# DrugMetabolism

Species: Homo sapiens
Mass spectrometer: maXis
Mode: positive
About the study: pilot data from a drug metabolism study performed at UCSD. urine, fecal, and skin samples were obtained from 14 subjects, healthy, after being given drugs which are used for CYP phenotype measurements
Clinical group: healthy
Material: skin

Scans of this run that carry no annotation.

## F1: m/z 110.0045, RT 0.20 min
{[82.0084,71], [83.0104,5], [86.9876,59], [87.9912,8], [96.9849,11], [97.0270,4], [100.0194,100], [101.0223,8], [104.9993,43], [106.0012,5], [110.0029,41]}

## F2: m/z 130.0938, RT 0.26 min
{[83.0413,2], [84.0393,48], [85.0442,5], [99.0337,2], [111.0476,2], [111.8908,2], [112.0824,92], [130.0944,100]}

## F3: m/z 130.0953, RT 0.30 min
{[84.0091,3], [84.0392,23], [85.0345,3], [88.0714,2], [98.0080,3], [112.0825,52], [113.9886,2], [119.0131,3], [128.0175,3], [130.0944,100]}

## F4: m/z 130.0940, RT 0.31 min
{[83.0028,3], [84.0390,80], [92.0071,5], [102.0495,4], [112.0823,67], [113.0899,3], [119.0163,2], [128.0204,4], [130.0939,100]}

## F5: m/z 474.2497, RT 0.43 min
{[86.0915,8], [132.0994,100], [133.0979,16], [163.0749,57], [164.0772,7], [201.0948,8], [203.0197,8], [255.1145,7], [261.1116,16], [270.0958,12], [287.0568,8], [297.3322,9], [300.1104,6], [318.0303,6], [319.0259,7], [336.9385,6], [337.1073,20], [362.0511,7], [375.0685,7], [383.0368,7], [385.9998,6], [394.9962,8]}

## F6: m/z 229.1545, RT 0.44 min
{[89.0697,5], [105.0293,22], [139.0358,5], [140.0924,7], [142.0827,20], [145.9290,6], [149.0595,13], [158.9760,6], [159.0722,9], [159.9565,6], [168.0443,6], [168.0715,6], [178.0553,5], [184.0532,6], [188.0263,6], [206.0358,8], [207.0176,5], [207.9570,5], [207.9777,4], [211.0416,5], [215.0729,4], [229.1543,100]}

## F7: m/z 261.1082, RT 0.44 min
{[86.0923,10], [88.9969,8], [122.0636,7], [133.0525,5], [159.0689,4], [161.9606,5], [169.0577,6], [171.1136,5], [179.1080,7], [189.0328,6], [197.1271,4], [198.0500,7], [198.0824,4], [200.1286,4], [218.1350,4], [237.0698,8], [242.0986,4], [243.8957,7], [245.0818,7], [248.0691,8], [249.0078,6], [261.1102,100]}

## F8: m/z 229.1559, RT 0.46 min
{[86.0592,4], [125.0560,6], [129.0307,5], [142.0845,5], [146.0835,5], [149.0571,20], [156.0267,4], [163.9457,8], [166.0459,5], [167.9713,4], [170.1125,4], [179.0020,8], [181.9446,7], [182.0817,11], [182.1122,4], [184.0589,25], [196.9988,4], [205.1282,6], [208.0573,4], [211.0953,4], [212.0952,4], [229.1548,100]}

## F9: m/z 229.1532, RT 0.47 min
{[98.1005,9], [128.9446,8], [133.0446,6], [149.0544,31], [154.9394,6], [156.9643,7], [163.9375,10], [166.0525,27], [173.9744,9], [182.0778,5], [184.0589,49], [184.0863,9], [184.1252,10], [192.0721,9], [207.0185,8], [210.0635,6], [229.1548,100]}

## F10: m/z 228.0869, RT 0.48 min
{[84.0381,7], [116.0647,8], [118.9169,7], [124.0694,7], [126.0418,7], [136.9516,7], [149.0878,9], [154.9395,7], [167.0635,10], [177.0530,8], [181.9573,8], [183.0619,6], [184.0556,33], [185.0626,7], [186.0014,8], [186.9598,6], [198.9102,7], [205.9813,6], [209.0841,7], [210.0383,6], [226.0640,9], [228.0879,100]}

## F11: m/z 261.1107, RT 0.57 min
{[97.0207,11], [116.0289,5], [123.0776,5], [134.9414,6], [145.0452,4], [155.0706,6], [158.9887,6], [167.0193,11], [169.0923,13], [170.0161,5], [173.0027,6], [201.0442,5], [205.0164,5], [215.0457,7], [225.0714,6], [233.9777,7], [242.1207,5], [261.1093,100]}

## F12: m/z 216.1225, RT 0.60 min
{[85.0593,5], [105.0266,5], [113.0567,100], [116.0677,18], [117.9289,6], [155.0636,3], [171.0482,7], [179.9477,4], [182.9884,5], [183.0630,5], [193.0006,8], [197.1187,4], [201.0075,5], [206.0214,4], [210.9990,5], [216.1209,46]}

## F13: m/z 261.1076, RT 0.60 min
{[130.9999,9], [136.9533,11], [145.0888,8], [148.9874,8], [162.9937,6], [164.9997,8], [187.0377,10], [188.0199,6], [206.1265,7], [219.0504,9], [225.9016,7], [261.1082,100]}

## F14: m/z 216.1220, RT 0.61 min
{[95.0420,3], [104.9576,3], [105.0277,4], [109.0639,3], [111.0400,4], [113.0321,6], [113.0556,100], [114.0588,6], [116.0651,4], [117.0805,4], [128.9441,4], [130.0777,2], [150.0351,3], [178.0625,3], [178.9962,4], [186.9602,5], [191.0536,3], [192.9957,3], [195.0489,6], [198.9787,5], [211.0329,5], [216.1190,35]}

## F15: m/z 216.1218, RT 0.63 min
{[113.0560,100], [116.0640,4], [129.0962,6], [139.0471,8], [145.0175,4], [147.0113,7], [160.9908,7], [167.0188,4], [167.0398,8], [169.0159,5], [171.0230,4], [172.9860,4], [205.0338,4]}

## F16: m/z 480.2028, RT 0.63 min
{[120.0748,13], [131.0430,9], [149.0535,15], [163.0716,6], [166.0842,100], [203.0897,5], [233.0768,6], [239.0878,5], [245.0587,6], [270.1352,7], [290.0527,5], [304.9318,6], [325.1510,5], [337.1125,37], [338.1104,16], [360.2016,5], [369.1130,5], [435.5306,6], [439.0201,5], [444.5293,7], [460.1722,5], [478.1741,5]}

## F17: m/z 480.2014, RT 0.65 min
{[119.0754,3], [120.0770,39], [121.0796,4], [149.0513,3], [166.0833,100], [167.0883,5], [207.1105,2], [218.9994,3], [220.9536,3], [225.0149,2], [233.0754,3], [253.0780,3], [261.1087,3], [263.0972,3], [304.9582,2], [312.1199,3], [337.0986,14], [338.1052,5], [350.0751,3], [352.0529,4], [408.0637,4], [436.9483,3]}

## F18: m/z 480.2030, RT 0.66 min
{[81.0603,4], [118.8339,4], [120.0736,20], [149.0579,7], [166.0844,100], [191.0203,4], [223.0454,6], [264.9685,4], [267.1554,4], [271.0940,3], [274.9081,3], [298.8361,4], [331.1857,4], [337.1058,25], [338.1059,4], [359.9680,3], [387.9975,4], [389.0491,3], [407.0602,9], [408.0548,3], [409.0487,4], [478.1172,3]}

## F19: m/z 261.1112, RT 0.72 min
{[130.9935,7], [142.0452,18], [143.0493,12], [144.0987,7], [151.0646,12], [168.9309,10], [170.0421,9], [200.0890,7], [200.9938,6], [206.0157,11], [236.9900,8], [239.8527,7], [242.1466,6], [244.9391,5], [251.0256,8], [261.1075,100]}

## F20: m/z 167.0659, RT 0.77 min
{[83.0464,8], [84.9581,20], [99.0374,6], [102.9652,6], [103.9908,9], [120.0769,19], [133.8664,6], [143.9931,5], [148.9609,4], [151.0380,6], [152.0348,8], [154.0501,8], [162.0065,6], [167.0638,100]}

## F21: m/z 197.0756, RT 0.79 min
{[97.0611,8], [138.0588,10], [143.9647,7], [151.0313,9], [158.0015,5], [165.0103,6], [169.9506,8], [173.9799,7], [197.0745,100]}

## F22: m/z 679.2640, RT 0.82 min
{[216.0656,4], [273.1276,5], [274.1191,5], [280.0281,4], [336.9644,4], [337.1059,62], [338.1015,4], [339.0928,7], [354.8627,5], [364.8800,4], [365.0673,5], [365.1403,100], [365.2493,5], [366.1343,28], [412.0043,4], [455.0314,7], [498.3804,5], [527.4930,5], [535.1133,4], [542.4966,6], [573.0446,4], [639.3076,5]}

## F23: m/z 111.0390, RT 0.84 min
{[93.0141,6], [96.0072,14], [106.0263,12], [111.0396,100]}

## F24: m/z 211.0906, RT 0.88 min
{[105.0293,28], [123.0458,5], [148.0484,7], [149.0314,7], [149.0584,100], [150.0624,20], [151.0594,8], [153.0481,8], [169.0500,6], [211.0945,16]}

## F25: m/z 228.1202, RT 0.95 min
{[121.0911,6], [128.9396,4], [136.9338,7], [149.0576,11], [151.0372,5], [152.0777,4], [153.0500,5], [155.0696,5], [159.9739,5], [179.0680,4], [181.9470,7], [182.1055,9], [185.9849,6], [186.9500,10], [195.9696,5], [201.1183,4], [203.0231,4], [204.9619,5], [207.0193,6], [209.1510,5], [210.1109,6], [228.1190,100]}

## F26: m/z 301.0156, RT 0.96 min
{[84.0394,2], [125.0523,4], [184.0710,2], [185.0829,15], [186.0881,17], [187.0880,3], [196.0530,4], [204.0298,3], [221.0575,100], [222.0618,13], [223.0552,11], [225.0722,2], [299.1295,2], [299.1862,2], [301.0142,10]}

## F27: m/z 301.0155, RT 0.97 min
{[157.0777,3], [185.0782,4], [186.0884,33], [221.0578,100], [222.0615,9], [223.0561,20], [224.0568,4], [238.9994,2], [301.0153,11]}

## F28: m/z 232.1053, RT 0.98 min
{[115.9966,12], [126.9601,10], [147.9427,8], [149.0982,9], [153.0516,18], [161.1079,14], [162.9562,13], [163.0207,11], [163.9537,11], [169.0594,17], [187.0244,8], [188.1176,57], [189.1180,33], [190.9595,11], [194.9730,10], [203.0565,12], [215.0231,10], [216.0257,14], [218.0707,15], [232.1053,100]}

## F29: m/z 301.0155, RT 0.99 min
{[157.0813,14], [185.0815,8], [186.0895,22], [204.0306,7], [221.0574,100], [222.0592,12], [223.0529,21], [301.0155,17]}

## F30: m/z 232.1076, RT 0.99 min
{[113.0539,15], [120.0762,32], [135.9370,12], [136.9493,21], [153.0141,10], [156.9769,14], [160.0289,13], [160.9923,12], [168.1075,16], [173.0954,10], [185.0795,10], [186.9570,12], [188.1175,81], [189.0871,18], [202.8878,19], [204.9373,14], [207.9670,11], [208.9678,22], [209.0659,13], [209.9863,16], [216.0577,25], [232.1058,100]}

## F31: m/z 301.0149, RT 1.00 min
{[157.0800,19], [185.0814,10], [186.0886,14], [187.0875,4], [204.0292,5], [206.0272,3], [219.0385,2], [221.0574,100], [222.0594,11], [223.0536,22]}

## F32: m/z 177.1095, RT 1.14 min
{[81.0641,10], [97.0593,25], [98.9986,8], [112.0266,10], [114.1252,9], [123.0382,6], [130.9979,6], [137.0829,6], [141.0556,5], [141.0883,100], [143.0953,9], [146.9577,10], [149.0103,16], [150.0162,7], [152.9563,7], [153.9565,6], [154.9642,9], [158.0476,9], [159.0950,9], [166.9958,7]}

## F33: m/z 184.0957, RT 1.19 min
{[84.9571,8], [90.9400,15], [106.9384,12], [111.0768,11], [113.9588,9], [123.9642,7], [125.0542,11], [125.9521,8], [129.9534,10], [131.9724,10], [141.9551,55], [143.9553,10], [148.9734,12], [155.9713,7], [159.9676,100], [160.9663,10], [165.0942,8], [166.0855,17], [170.9892,7], [177.9727,9], [181.9462,7], [184.0966,26]}

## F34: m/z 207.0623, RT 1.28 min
{[120.0089,7], [122.0929,14], [123.0770,6], [154.0362,6], [155.0008,6], [161.0107,6], [182.9699,6], [186.0476,8], [207.0618,100]}

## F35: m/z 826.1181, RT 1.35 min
{[188.0710,12], [191.9588,4], [205.0935,19], [206.1000,5], [211.0885,3], [337.1041,2], [486.1538,2], [515.9818,3], [523.0569,3], [540.0070,4], [551.3711,3], [558.0199,3], [580.9461,3], [586.3738,3], [621.9340,3], [622.0267,100], [622.3312,2], [623.0342,14], [624.0384,5], [635.8187,3], [645.0068,3], [693.9949,3]}

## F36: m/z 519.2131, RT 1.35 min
{[133.0478,6], [144.0759,6], [146.0616,8], [156.1011,5], [170.0626,18], [186.9798,5], [188.0696,34], [189.0456,7], [205.0975,100], [206.0981,10], [209.0722,7], [270.8947,7], [282.9903,5], [312.2636,6], [337.1074,18], [409.9452,5], [428.9744,6], [432.9325,8], [470.9721,6], [487.5665,6], [491.8745,5], [517.1541,5]}

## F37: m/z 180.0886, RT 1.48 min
{[125.0925,11], [126.0952,7], [143.1053,6], [144.0571,7], [151.0701,9], [154.9494,4], [157.9758,5], [157.9988,7], [161.0582,7], [162.0790,8], [166.0332,8], [171.0843,29], [178.1162,5], [180.0887,100]}

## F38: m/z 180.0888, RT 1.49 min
{[83.0472,5], [85.0452,3], [97.0605,4], [118.0436,5], [124.0426,5], [125.0961,4], [132.0482,5], [133.0163,6], [134.0567,5], [143.1048,10], [144.0585,10], [157.9733,5], [159.0306,4], [162.0753,13], [170.0634,10], [171.0841,100], [177.0373,7], [180.0897,73]}

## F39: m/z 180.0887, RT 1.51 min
{[79.0478,3], [97.0938,3], [112.9858,3], [123.9660,4], [125.0891,11], [126.0485,3], [127.0059,3], [135.0569,4], [143.1012,5], [144.0576,5], [145.0184,5], [151.1116,3], [157.9694,3], [159.0550,3], [161.0559,11], [161.1286,3], [162.0788,12], [169.7971,3], [171.0826,100], [171.1465,6], [173.0842,4], [180.0887,99]}

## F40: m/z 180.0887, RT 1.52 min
{[105.0275,2], [107.0750,2], [109.0365,3], [112.9884,3], [118.0406,2], [125.0903,8], [135.0539,2], [139.9566,2], [143.1008,4], [144.0572,2], [144.1105,4], [155.0261,2], [158.0766,3], [159.0828,3], [161.0307,2], [161.0581,7], [162.0763,7], [171.0840,100], [172.0835,4], [172.8350,3], [180.0899,76]}

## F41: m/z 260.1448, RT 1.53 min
{[107.0784,3], [125.0942,22], [143.1037,37], [153.0907,5], [159.0284,5], [162.0799,4], [171.0839,44], [172.0874,4], [180.0888,100], [181.0903,9], [184.9880,4], [185.0400,4], [185.2077,5], [188.9825,4], [192.0994,5], [199.0612,14], [207.1321,4], [215.0239,5], [215.0588,6], [217.0769,10], [218.0764,4], [243.0305,14]}

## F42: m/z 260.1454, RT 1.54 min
{[107.0807,5], [110.0260,6], [125.0938,24], [143.1022,50], [146.9727,5], [158.9900,5], [171.0842,57], [172.0966,6], [176.0344,6], [176.9671,5], [179.0612,5], [180.0893,100], [181.0547,10], [181.0882,9], [183.9766,7], [201.9858,7], [205.0114,5], [215.0352,8], [217.0745,15], [220.9655,5], [235.0899,7], [243.0310,10]}

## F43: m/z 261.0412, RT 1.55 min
{[86.0896,4], [123.9481,5], [125.0941,23], [138.9794,6], [143.1004,18], [144.1079,15], [146.0571,6], [164.9174,5], [168.9584,4], [171.0831,47], [180.0886,100], [181.0867,7], [188.9794,10], [189.1243,5], [199.0633,5], [203.0515,5], [204.9851,4], [209.0626,5], [217.0758,6], [235.0809,6], [243.0295,12], [261.0435,5]}

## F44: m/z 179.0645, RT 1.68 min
{[160.9882,9], [161.0617,30], [162.0712,10], [169.0579,8], [172.9469,8], [179.0662,100]}

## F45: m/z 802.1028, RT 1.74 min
{[143.1019,5], [181.0496,3], [181.0805,100], [182.0798,7], [183.0968,26], [184.0981,3], [334.9179,4], [401.1362,5], [435.9862,3], [475.0633,3], [480.9389,4], [489.9130,4], [504.3712,5], [544.8734,4], [545.0793,4], [601.9742,5], [604.3770,5], [622.0207,8], [639.9216,4], [644.0100,10], [696.9172,5], [729.9620,8]}

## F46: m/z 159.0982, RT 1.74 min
{[81.0571,9], [95.0800,6], [97.0603,42], [105.0337,7], [106.9878,11], [111.0753,7], [124.9954,6], [128.9478,14], [135.9460,5], [141.0876,100], [146.9552,21], [153.0009,5], [153.9514,5]}

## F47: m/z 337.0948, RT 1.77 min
{[111.0776,5], [181.0824,100], [182.0837,23], [183.1008,8], [187.1361,4], [197.0449,4], [232.0286,4], [245.0712,4], [250.1108,6], [251.0721,5], [257.0918,5], [261.0635,7], [281.0012,4], [281.9032,5], [288.9909,4], [295.1494,4], [295.2112,7], [299.0161,4], [318.1143,4], [335.0824,4], [335.1824,9]}

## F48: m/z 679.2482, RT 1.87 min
{[181.0836,4], [183.1014,7], [207.0691,4], [337.1028,89], [365.0847,8], [365.1355,100], [366.1426,28], [367.0882,5], [369.7974,5], [378.9678,6], [412.0281,6], [416.9620,5], [417.1271,5], [422.1491,5], [434.7466,6], [458.0756,6], [493.9858,5], [552.1277,6], [575.8506,5], [589.5399,6], [627.1674,5], [677.2175,10]}

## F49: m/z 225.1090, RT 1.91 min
{[125.0249,5], [149.0947,5], [152.0717,4], [163.9108,7], [193.0451,4], [200.9983,4], [203.0253,6], [203.0556,16], [203.9438,6], [209.1044,11], [223.0900,5], [225.1069,100]}

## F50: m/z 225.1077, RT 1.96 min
{[93.0642,5], [113.9572,4], [131.9725,4], [133.0536,5], [141.9539,3], [142.9378,7], [153.9557,11], [157.9911,5], [159.0093,7], [178.9924,8], [179.0688,5], [180.0334,4], [190.9631,5], [203.0581,4], [207.1378,5], [217.0800,5], [225.1077,100]}

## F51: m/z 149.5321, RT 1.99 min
{[105.0313,100], [108.0764,31], [128.0314,49], [147.0424,38]}

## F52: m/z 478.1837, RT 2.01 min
{[133.0930,7], [149.0565,7], [159.0708,26], [167.0883,10], [172.1347,7], [176.1036,100], [188.0983,7], [236.0634,9], [237.0345,9], [262.2109,9], [263.0973,11], [266.0711,7], [268.0421,12], [285.0584,7], [293.0579,7], [303.0980,13], [317.9888,8], [320.0760,8], [324.9182,8], [421.0664,9], [438.2293,7], [475.1388,8]}

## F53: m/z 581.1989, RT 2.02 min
{[235.0916,3], [265.1445,4], [267.1169,8], [268.0901,3], [270.1077,3], [303.0864,100], [304.0902,26], [337.1050,20], [338.1077,3], [366.1572,4], [381.1016,3], [399.9771,4], [403.0236,3], [422.8243,3], [435.1322,28], [435.1809,6], [436.0956,4], [436.1284,5], [437.1360,3], [443.4503,3], [491.5028,3], [581.2028,5]}

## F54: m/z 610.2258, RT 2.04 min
{[115.9553,6], [159.0746,6], [176.0983,28], [189.1450,5], [193.0506,5], [211.0656,5], [268.1300,5], [277.0923,5], [303.0878,100], [304.0918,29], [305.0880,12], [337.1048,11], [414.0507,7], [415.0239,5], [424.2841,7], [434.3633,5], [435.1258,22], [453.0651,5], [453.5044,5], [473.5410,5], [482.0899,5], [599.2743,7]}

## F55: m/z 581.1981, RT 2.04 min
{[85.0601,8], [136.0525,8], [267.1239,10], [268.1811,9], [303.0868,100], [304.0933,17], [325.1651,7], [337.0970,20], [337.1314,7], [338.1046,11], [360.9836,7], [381.0265,7], [382.1599,10], [398.4506,11], [432.4767,7], [433.1294,7], [433.1581,10], [435.1287,48], [436.1303,8], [446.7109,10], [489.0154,8], [531.4589,8]}

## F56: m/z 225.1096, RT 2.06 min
{[101.0549,3], [111.9835,4], [113.0529,4], [119.0784,5], [125.0948,4], [126.0554,7], [127.0717,3], [134.9703,3], [155.9725,2], [157.9633,4], [163.0815,3], [167.0713,3], [180.0113,2], [200.9626,5], [205.0151,5], [205.0826,2], [207.1009,13], [209.0323,3], [209.1645,4], [223.0902,7], [225.1076,100]}

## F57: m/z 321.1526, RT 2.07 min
{[87.0343,3], [97.0189,3], [139.0354,2], [157.0854,3], [183.0529,3], [192.0638,3], [204.0634,2], [217.9730,3], [235.1099,2], [243.0652,3], [253.0700,4], [257.0937,2], [257.1674,3], [261.0602,3], [265.0972,4], [273.0645,3], [303.0825,2], [303.1432,46], [304.1457,11], [319.1546,4], [319.2023,4], [321.1507,100]}

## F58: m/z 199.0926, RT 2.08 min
{[91.0491,5], [109.0600,6], [125.0958,5], [127.0690,5], [141.9526,5], [146.9585,8], [150.9679,7], [153.0981,9], [159.9779,6], [168.0365,6], [174.9919,5], [181.0856,23], [182.0878,9], [183.1024,6], [196.0495,9], [199.0911,100]}

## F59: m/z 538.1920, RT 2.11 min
{[151.0368,3], [225.0811,2], [225.1088,6], [303.0868,65], [304.0899,12], [305.0963,2], [337.1046,100], [338.1090,21], [435.1286,12], [538.1898,2]}

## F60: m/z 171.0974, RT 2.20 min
{[81.0323,5], [84.9554,5], [97.0052,4], [99.0405,4], [101.0187,6], [121.0620,4], [127.0668,10], [142.0504,5], [147.9432,5], [150.0404,8], [151.0652,14], [157.0410,6], [164.9831,5], [169.0433,4], [171.0968,100]}
